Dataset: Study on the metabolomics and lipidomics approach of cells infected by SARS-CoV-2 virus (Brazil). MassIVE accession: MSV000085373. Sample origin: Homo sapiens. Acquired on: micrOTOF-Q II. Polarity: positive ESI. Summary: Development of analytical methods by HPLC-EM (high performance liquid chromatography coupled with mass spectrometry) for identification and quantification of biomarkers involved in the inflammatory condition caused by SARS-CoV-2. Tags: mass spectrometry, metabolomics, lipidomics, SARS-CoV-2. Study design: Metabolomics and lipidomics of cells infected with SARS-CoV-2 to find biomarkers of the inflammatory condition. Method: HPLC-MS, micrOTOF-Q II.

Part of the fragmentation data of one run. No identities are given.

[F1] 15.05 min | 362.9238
98.0915,38.5
158.9583,82.2
159.0546,6.7
178.8216,8.1
287.1317,20.0
294.9645,23.0
305.7576,14.8
324.2346,19.3
360.3248,13.3
361.2267,100.0

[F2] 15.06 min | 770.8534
294.9385,28.5
362.9240,100.0
363.9345,11.8
364.9265,5.2
430.9108,23.0
572.3737,4.6
631.5480,6.6
758.5650,11.4
759.5552,12.0
768.5761,4.8

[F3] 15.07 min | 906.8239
158.9583,35.7
432.9160,34.7
518.2792,54.1
560.2864,100.0
575.4757,36.7
733.4462,41.8
737.4384,63.3
796.5164,37.7
797.5076,39.8
863.9389,34.7

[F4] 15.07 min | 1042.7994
362.9319,100.0
430.9255,50.0
478.3268,39.7
498.9228,40.4
502.3222,76.0
634.8764,60.9
637.8614,37.0
770.8681,44.5
780.5519,53.4
781.5461,43.8

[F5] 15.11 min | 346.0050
97.0701,60.3
101.9777,8.4
111.0867,19.0
112.0992,88.4
145.9824,15.3
175.0608,9.4
258.0291,28.9
302.0211,100.0
303.0246,24.4
346.0028,16.6

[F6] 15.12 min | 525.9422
131.9998,6.1
345.9853,58.2
346.9822,5.1
387.9674,7.7
389.9737,100.0
390.9769,11.5
413.9627,3.6
481.9561,5.2
524.3883,6.1
525.9445,3.4

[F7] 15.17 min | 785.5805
111.1137,62.7
120.9694,62.7
125.0000,76.3
131.0770,62.7
184.0705,100.0
361.8723,69.5
389.9644,62.7
494.8363,81.4
514.8849,67.8
756.5582,64.4

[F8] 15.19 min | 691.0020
112.0852,45.8
184.0773,37.5
292.9570,33.3
305.9077,44.2
350.1320,35.0
603.0084,50.0
631.8733,40.0
647.0355,100.0
647.1978,43.3
648.0251,45.0

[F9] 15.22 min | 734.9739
124.9994,24.6
389.9594,22.1
390.9805,20.3
646.9990,63.5
648.0142,28.5
690.9783,64.8
691.9895,36.1
731.6154,24.6
732.5768,50.7
734.9695,100.0

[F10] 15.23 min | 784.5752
184.0687,14.7
418.9471,10.6
584.8994,7.4
610.0311,7.8
649.8207,8.0
686.0321,7.5
702.9599,7.1
736.9901,7.2
763.9655,7.1
784.5780,100.0

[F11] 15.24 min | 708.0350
141.1019,9.6
302.0096,7.8
346.0087,11.6
603.0292,24.4
645.0184,10.5
647.0176,100.0
648.0233,30.6
667.0136,8.1
691.0030,53.2
692.0222,13.3

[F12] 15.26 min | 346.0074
97.0742,16.3
99.0877,6.3
111.0881,30.1
112.0971,66.7
113.0979,11.5
115.9763,8.5
258.0351,11.8
261.0202,6.1
302.0179,100.0
303.0221,17.9

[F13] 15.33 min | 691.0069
104.1118,15.3
303.0126,14.2
344.0123,21.9
402.2439,18.4
517.8182,17.0
585.0081,34.5
603.0305,80.6
647.0259,100.0
647.9957,40.0
691.0147,21.4

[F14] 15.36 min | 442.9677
119.0830,100.0
142.9606,33.6
295.8773,45.5
298.8021,35.4
302.0258,37.3
373.9475,60.0
374.0790,37.3
393.9756,34.5
397.9420,32.7
420.8603,29.1

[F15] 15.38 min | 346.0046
97.0689,20.0
99.0887,11.3
111.0927,24.8
112.0992,100.0
113.1010,13.4
258.0305,36.1
259.0333,8.6
302.0205,96.9
303.0156,15.1
346.0042,11.0

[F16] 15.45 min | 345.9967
97.0726,31.7
99.0862,10.0
99.9409,5.3
111.0904,19.0
112.0953,61.4
113.0975,5.7
113.9632,5.6
258.0329,24.0
302.0185,100.0
303.0149,15.6

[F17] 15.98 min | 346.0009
95.0582,13.7
97.0732,29.7
99.0926,8.0
111.0965,8.1
112.1025,62.3
113.1004,7.6
186.0519,5.3
258.0286,13.4
302.0172,100.0
303.0314,5.2

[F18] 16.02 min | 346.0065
97.0690,9.2
99.0882,11.9
111.0866,33.2
112.1023,53.8
113.9784,8.5
258.0337,33.8
300.0296,14.8
302.0179,100.0
303.0190,26.6
346.0073,18.1

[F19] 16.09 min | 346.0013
95.0519,8.7
97.0684,19.7
111.0887,9.0
112.0989,63.8
133.9889,10.9
148.9676,6.6
258.0316,19.6
302.0141,100.0
303.0169,15.8
346.0034,16.8
